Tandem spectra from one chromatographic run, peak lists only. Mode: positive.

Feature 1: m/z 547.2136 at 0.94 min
strong (>30%): 188.071
medium (5-30%): 146.061 189.074 205.097
weak (<5%): 132.079 144.080 159.093 190.079 206.099

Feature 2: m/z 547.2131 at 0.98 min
strong (>30%): 188.071
medium (5-30%): 146.058 189.074 205.097
weak (<5%): 132.082 144.082 159.091 190.077 200.044 206.102 272.059 281.071 365.138

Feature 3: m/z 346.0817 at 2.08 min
strong (>30%): 147.044
medium (5-30%): 119.050 148.048 165.055 257.033
weak (<5%): 85.030 91.054 98.977 116.984 127.041 145.050 146.997 156.081 158.997 166.056 182.062 185.040 201.004 219.018 237.027 329.116 332.113

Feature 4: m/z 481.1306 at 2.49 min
strong (>30%): 317.083 481.133
medium (5-30%): 187.039 318.087 319.096

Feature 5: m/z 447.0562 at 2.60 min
strong (>30%): 277.034
medium (5-30%): 231.030 259.023 276.023 278.037 303.013
weak (<5%): 127.038 215.034 241.010 261.042 275.019 279.038 287.062 304.014

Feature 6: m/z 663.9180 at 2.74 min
strong (>30%): 622.029
medium (5-30%): 129.104 231.114 383.006 540.000 623.029 663.927

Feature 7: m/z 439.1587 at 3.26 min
strong (>30%): 439.157
medium (5-30%): 272.065 273.063 274.067 293.100 327.076
weak (<5%): 91.056 98.977 191.035 203.022 207.034 219.020 237.031 271.062 275.071 309.063 328.083

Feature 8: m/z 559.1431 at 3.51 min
strong (>30%): 397.092
medium (5-30%): 283.060 323.057 395.079 398.095
weak (<5%): 107.048 271.065 284.067 298.083 324.058 369.091 379.089 396.079 397.022 399.100 559.135

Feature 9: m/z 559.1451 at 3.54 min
strong (>30%): 283.060 395.076 397.090
medium (5-30%): 271.060 284.065 303.014 323.055 396.078 398.097
weak (<5%): 129.103 155.083 277.038 339.086 369.105 379.080 381.060 399.102

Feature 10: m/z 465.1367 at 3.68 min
strong (>30%): 317.084 465.138
medium (5-30%): 303.012 318.089
weak (<5%): 85.027 86.098 120.082 153.129 158.996 177.009 185.041 201.008 203.025 229.068 277.037 319.089 333.048 394.992 463.178

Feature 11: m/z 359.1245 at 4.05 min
strong (>30%): 281.092 299.103 327.096
medium (5-30%): 195.056 207.093 213.065 235.086 237.058 251.081 255.078 263.085 282.094 283.070 300.106 309.089 328.103
weak (<5%): 137.060 209.069 221.071 265.062 291.085 310.090

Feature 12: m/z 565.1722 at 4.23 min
strong (>30%): 283.060 403.116
medium (5-30%): 225.111 284.065 404.122
weak (<5%): 135.116 147.042 203.174 283.000 285.066 405.124 565.172

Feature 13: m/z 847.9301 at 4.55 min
strong (>30%): 847.935
medium (5-30%): 296.161
weak (<5%): 120.084 201.127 227.138 228.145 281.109 314.174 409.249 693.880 781.911 790.419 790.904 838.941 839.437 839.939 840.429

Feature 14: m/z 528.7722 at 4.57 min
strong (>30%): 528.772
medium (5-30%): 161.133 225.111 255.213 271.061 416.352 457.205 457.709 519.766 520.258
weak (<5%): 85.029 115.043 274.231

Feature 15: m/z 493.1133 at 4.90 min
strong (>30%): 279.194 365.064 366.069 493.113
medium (5-30%): 127.040 237.143 267.065 277.178 279.065 280.196 283.062 293.046 295.057 296.066 309.073 347.052 367.075 475.100

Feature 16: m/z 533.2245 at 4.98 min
strong (>30%): 225.112
medium (5-30%): 139.037 207.101 226.114
weak (<5%): 165.057 317.144 351.209 352.217

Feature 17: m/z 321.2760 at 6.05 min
strong (>30%): 209.151
medium (5-30%): 127.075 210.153 321.277
weak (<5%): 139.075 209.090

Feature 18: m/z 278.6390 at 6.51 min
strong (>30%): 104.108 125.002 180.958 184.073 216.979
medium (5-30%): 86.098 105.110 112.993 118.920 131.004 136.929 139.030 149.012 154.941 162.947 172.953 189.053 190.962 198.969 210.968 228.976 258.042

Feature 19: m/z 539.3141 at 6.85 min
strong (>30%): 104.107 184.073 483.248 537.304
medium (5-30%): 124.997 146.982 337.272 484.246 539.310
weak (<5%): 337.207 505.350

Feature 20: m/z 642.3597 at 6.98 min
strong (>30%): 188.092 339.290 558.319
medium (5-30%): 140.072 152.070 170.083 184.074 206.101 220.036 294.073 340.293 540.311 559.325 588.331 606.338
weak (<5%): 122.060 134.062 189.094 313.268 341.302 624.367 642.358

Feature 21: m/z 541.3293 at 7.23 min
strong (>30%): 485.262 539.320
medium (5-30%): 104.108 146.980 242.286 339.291 486.265
weak (<5%): 339.219 340.293 441.242 478.326 485.201 504.354 539.198

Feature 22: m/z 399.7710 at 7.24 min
strong (>30%): 339.221 357.233
medium (5-30%): 86.099 124.999 163.016 184.073 198.971 313.209 321.210 331.217 332.225 340.224 358.236
weak (<5%): 181.025 216.979 281.155

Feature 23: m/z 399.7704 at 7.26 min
strong (>30%): 339.221 357.231
medium (5-30%): 125.000 163.016 216.978 258.035 295.198 313.206 321.211 331.217 332.218 340.228 358.233
weak (<5%): 86.099 181.027 184.072 341.228

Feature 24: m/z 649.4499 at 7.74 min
strong (>30%): 649.451
medium (5-30%): 184.075
weak (<5%): 185.076 337.104 504.341

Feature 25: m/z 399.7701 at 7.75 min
strong (>30%): 339.220 340.225 357.232
medium (5-30%): 86.097 125.000 163.015 184.071 216.978 313.206 321.213 331.216 332.220 358.235
weak (<5%): 166.062 181.028 198.969 224.107 225.184 295.194 341.228

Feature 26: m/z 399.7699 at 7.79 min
strong (>30%): 339.219 357.233
medium (5-30%): 86.096 124.999 163.017 184.073 216.980 313.205 321.210 331.216 340.224 358.235
weak (<5%): 149.134 171.138 198.967 268.149 295.193 324.325 332.219 337.196 341.224 343.215

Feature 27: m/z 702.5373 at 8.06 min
strong (>30%): 89.061 133.086 177.111 184.074 503.304
medium (5-30%): 178.113 185.074 221.140 265.166 365.111 459.272 504.309 601.514 602.526 603.526 702.542
weak (<5%): 127.035

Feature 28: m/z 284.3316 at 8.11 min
strong (>30%): 284.332
medium (5-30%): 201.056
weak (<5%): 143.048

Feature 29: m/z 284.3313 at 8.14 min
strong (>30%): 284.332
medium (5-30%): 135.044 201.054

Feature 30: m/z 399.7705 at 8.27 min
strong (>30%): 339.221 357.231
medium (5-30%): 86.095 124.999 163.016 181.024 184.071 311.291 313.208 321.212 331.214 332.222 340.223 358.235
weak (<5%): 198.971 216.978 295.193 322.211 337.209 343.212 349.229

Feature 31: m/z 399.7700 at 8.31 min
strong (>30%): 331.216 339.221 357.231
medium (5-30%): 86.096 125.001 163.017 184.071 311.295 313.203 321.210 340.227 341.225 358.234
weak (<5%): 181.026 198.971 322.209

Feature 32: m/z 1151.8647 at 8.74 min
strong (>30%): 184.073 760.583 782.566
medium (5-30%): 146.982 185.076 599.499 723.494 724.500 761.591 762.590 783.570 784.575
weak (<5%): 86.099 125.000 186.078 198.086 577.521 600.504 725.495 760.499 782.466 785.589

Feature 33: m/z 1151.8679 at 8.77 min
strong (>30%): 184.073 760.583 782.567
medium (5-30%): 146.982 552.501 599.502 723.496 724.494 761.589 762.588 783.568 784.571
weak (<5%): 86.097 185.077 198.088 522.450 577.514 578.529 600.503 760.482 761.484 774.600

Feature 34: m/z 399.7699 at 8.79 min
strong (>30%): 339.221 357.229
medium (5-30%): 86.098 125.001 163.014 181.025 184.071 216.978 313.204 321.207 331.220 340.224 358.235
weak (<5%): 180.952

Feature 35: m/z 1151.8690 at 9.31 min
strong (>30%): 184.073 760.586 782.568 783.570
medium (5-30%): 146.981 185.077 599.498 723.495 724.497 761.591 762.588 784.576
weak (<5%): 86.096 164.994 577.513 578.521 600.506 601.519 725.501 774.595 785.582 808.592

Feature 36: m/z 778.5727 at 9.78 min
strong (>30%): 146.982 184.073 387.290 577.519 599.501 723.492
medium (5-30%): 86.097 164.992 185.077 388.292 392.293 467.257 578.526 600.503 724.496 775.604
weak (<5%): 124.999 239.237 307.300 504.342 526.329 637.552

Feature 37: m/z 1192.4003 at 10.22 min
strong (>30%): 184.073 786.600 808.583 810.598
medium (5-30%): 146.982 185.076 625.515 749.509 751.523 787.604 788.615 789.627 809.585 811.603 812.602
weak (<5%): 86.097 626.519 627.534 750.505 752.532 782.560 790.621

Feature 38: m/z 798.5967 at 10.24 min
strong (>30%): 184.073
medium (5-30%): 146.983 185.077 655.565 656.572 788.617
weak (<5%): 86.097 124.997 358.312 603.534 605.548 625.520 626.523 627.532 654.559 657.569 749.512 751.531 752.526 786.600 787.605 789.616

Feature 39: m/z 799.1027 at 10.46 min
strong (>30%): 184.073
medium (5-30%): 146.981 185.078 655.564 656.566 786.602 788.619
weak (<5%): 86.098 502.329 506.357 603.541 604.533 605.553 625.518 627.531 628.531 749.507 750.519 751.527 752.529 787.604 789.618

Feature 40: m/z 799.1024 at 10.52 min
strong (>30%): 184.073
medium (5-30%): 146.982 185.078 655.567 656.562 749.516 751.523 786.601 788.613
weak (<5%): 86.097 506.356 603.530 605.560 625.515 626.526 627.532 657.579 750.514 752.521 787.598 789.625 796.630

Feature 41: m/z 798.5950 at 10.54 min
strong (>30%): 184.074
medium (5-30%): 146.983 185.078 627.532 655.564 656.569 749.513 751.524 786.598 788.616
weak (<5%): 86.095 504.350 603.535 605.550 625.517 626.518 657.578 750.510 752.526 787.603 789.613 796.557

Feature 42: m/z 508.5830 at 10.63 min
strong (>30%): 508.582
weak (<5%): 184.071 492.551 506.355

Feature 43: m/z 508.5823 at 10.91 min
strong (>30%): 508.582
weak (<5%): 184.074 492.556 506.367

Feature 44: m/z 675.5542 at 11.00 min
strong (>30%): 675.553
medium (5-30%): 184.076 383.315 565.517 575.501 577.518 578.521 588.514 672.624 673.625
weak (<5%): 369.300 391.294 397.331 405.307 566.516

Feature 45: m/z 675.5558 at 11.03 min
strong (>30%): 675.553
medium (5-30%): 184.074 369.292 383.315 565.515 577.516 672.617 673.619
weak (<5%): 397.326 405.280 411.343 566.515 575.502 587.497 588.504

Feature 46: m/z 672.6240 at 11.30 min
strong (>30%): 672.625
medium (5-30%): 264.269
weak (<5%): 292.306 669.426

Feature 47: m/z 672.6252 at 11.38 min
strong (>30%): 672.625

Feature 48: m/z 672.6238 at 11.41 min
strong (>30%): 672.626
weak (<5%): 669.426

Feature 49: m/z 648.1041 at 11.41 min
strong (>30%): 264.269
medium (5-30%): 252.268 265.272 282.279 632.632 648.106
weak (<5%): 253.271 283.283 292.299 368.389 602.620 614.625 633.636

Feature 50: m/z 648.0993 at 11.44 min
strong (>30%): 264.268
medium (5-30%): 252.268 265.273 282.278 632.631 648.108
weak (<5%): 253.272 266.273 283.285 292.302 368.388 602.625 614.625 633.638

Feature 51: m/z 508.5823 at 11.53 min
strong (>30%): 508.582
weak (<5%): 492.536

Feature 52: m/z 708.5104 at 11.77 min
strong (>30%): 495.264 551.327 552.334 607.390 608.395 663.454 664.456
medium (5-30%): 365.104 439.202 496.269 553.346 609.397 665.460 708.507
weak (<5%): 383.139 440.211 497.274 608.312 663.284 663.348 705.555

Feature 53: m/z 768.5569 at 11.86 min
strong (>30%): 164.008 605.552 627.532 725.516 768.548
medium (5-30%): 101.072 120.967 145.998 182.016 192.001 195.002 441.238 443.257 606.554 628.536 629.542 726.509 727.517 765.493

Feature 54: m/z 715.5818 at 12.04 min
strong (>30%): 715.581
medium (5-30%): 411.353 433.334 437.364 577.518 712.450
weak (<5%): 439.375 579.542 712.979

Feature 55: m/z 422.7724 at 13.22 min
strong (>30%): 86.097 125.001 163.016 184.073 189.006 335.167 354.199 355.197
medium (5-30%): 131.001 149.012 167.036 174.993 181.025 185.012 191.001 199.002 203.021 240.102 333.154 334.167 339.221 353.178

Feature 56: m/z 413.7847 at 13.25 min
strong (>30%): 163.016 337.204 339.221 357.230 359.248
medium (5-30%): 86.097 125.000 172.950 181.025 184.073 190.962 216.980 228.976 319.193 321.211 338.209 340.224 341.236 355.216 356.215 358.232 360.246

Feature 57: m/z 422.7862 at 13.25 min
strong (>30%): 86.098 125.001 163.016 184.072 335.167 355.195
medium (5-30%): 143.001 157.017 174.987 181.027 189.006 203.022 213.957 240.101 256.000 333.149 336.171 337.179 339.223 353.177 354.191 359.250

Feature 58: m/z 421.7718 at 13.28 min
strong (>30%): 124.999 163.013 333.152 335.167 355.193
medium (5-30%): 86.096 174.992 184.073 188.925 189.008 214.942 226.945 241.057 255.065 255.996 336.175 337.178 351.159 353.178 354.184 356.197 375.220

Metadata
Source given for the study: food metagenome
MS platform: maXis
Run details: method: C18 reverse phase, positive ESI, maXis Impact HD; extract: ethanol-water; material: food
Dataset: GFOP - Food - Plate1-26;28
